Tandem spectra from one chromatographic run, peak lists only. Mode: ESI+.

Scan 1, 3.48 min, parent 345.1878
177.0044 | 3332; 177.0886 | 9999; 178.0864 | 4953; 194.9279 | 2722; 195.0581 | 2998; 204.1345 | 2446; 207.0974 | 8070; 209.0269 | 3547; 302.0189 | 2416; 313.2169 | 2507

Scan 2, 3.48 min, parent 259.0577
99.1334 | 5253; 111.0774 | 5328; 149.0381 | 4086; 199.0594 | 1386; 200.9233 | 1897; 215.1272 | 4377; 217.9881 | 4306; 238.1338 | 4671; 241.1442 | 9999; 257.1879 | 5399

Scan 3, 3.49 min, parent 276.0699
127.1180 | 2416; 167.0140 | 1537; 184.0412 | 1637; 187.0248 | 4111; 207.0990 | 1697; 224.0647 | 2115; 230.0611 | 2156; 238.0576 | 1936; 256.0676 | 7226; 276.0684 | 9999

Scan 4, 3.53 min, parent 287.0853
103.0535 | 598; 167.0160 | 6557; 168.0177 | 509; 184.0426 | 1146; 226.0508 | 1625; 244.0629 | 2208; 245.0651 | 541; 246.0601 | 9999; 247.0637 | 1214; 264.0692 | 1439

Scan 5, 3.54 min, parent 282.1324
154.1315 | 8583; 155.1775 | 6991; 169.1950 | 7787; 172.1201 | 7612; 177.0889 | 7612; 183.0434 | 7612; 207.1028 | 9999; 207.1653 | 7875; 260.0901 | 8583; 266.1783 | 8139

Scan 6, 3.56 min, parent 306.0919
95.0823 | 948; 158.9613 | 928; 167.0146 | 3098; 171.0132 | 1251; 184.0460 | 958; 226.0536 | 2073; 239.1133 | 958; 244.0644 | 1612; 246.0606 | 9999; 289.2776 | 1085

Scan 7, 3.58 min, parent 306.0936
108.0883 | 1186; 119.0845 | 1503; 169.0874 | 1329; 171.0112 | 1155; 203.8560 | 1155; 224.1009 | 1076; 226.0514 | 2357; 244.0635 | 1060; 246.0591 | 9999; 263.0370 | 1329

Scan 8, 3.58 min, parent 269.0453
95.0770 | 1527; 103.0779 | 1471; 109.0968 | 2346; 153.1710 | 1489; 210.1832 | 9999; 220.0076 | 1694; 227.2105 | 5737; 228.2207 | 1694; 251.2065 | 1489; 253.1856 | 2978

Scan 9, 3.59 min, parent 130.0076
78.9983 | 1146; 88.0029 | 1158; 89.9770 | 927; 110.0215 | 1280; 122.0202 | 2256; 128.0715 | 1061; 130.0074 | 9999

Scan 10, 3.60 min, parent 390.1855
100.0731 | 2610; 183.1616 | 2470; 225.1145 | 1935; 226.0189 | 1794; 245.9672 | 1888; 265.0147 | 2027; 284.0944 | 2307; 287.0885 | 1701; 345.1258 | 9999; 346.1321 | 2866

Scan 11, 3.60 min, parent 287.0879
130.9753 | 2267; 133.0996 | 2368; 137.0102 | 2568; 184.0482 | 4030; 211.1990 | 2695; 212.0342 | 2568; 226.0503 | 2468; 246.0639 | 9999; 264.0623 | 2444; 272.2290 | 2241

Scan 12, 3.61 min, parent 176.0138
106.9920 | 1232; 116.9759 | 6674; 133.9273 | 2191; 133.9444 | 2500; 140.1052 | 1986; 145.9946 | 2978; 147.9913 | 2363; 157.0638 | 1644; 157.9994 | 9999; 176.0126 | 9450

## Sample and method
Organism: Homo sapiens
Instrument: maXis
Preparation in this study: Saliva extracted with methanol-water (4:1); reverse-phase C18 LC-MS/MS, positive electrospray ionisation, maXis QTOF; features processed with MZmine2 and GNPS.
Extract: methanol-water (4:1)
Method: C18 reverse phase, ESI positive, maXis
Dentition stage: Mixed
Clinical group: severe dental caries
Material: saliva
Study: Children Saliva
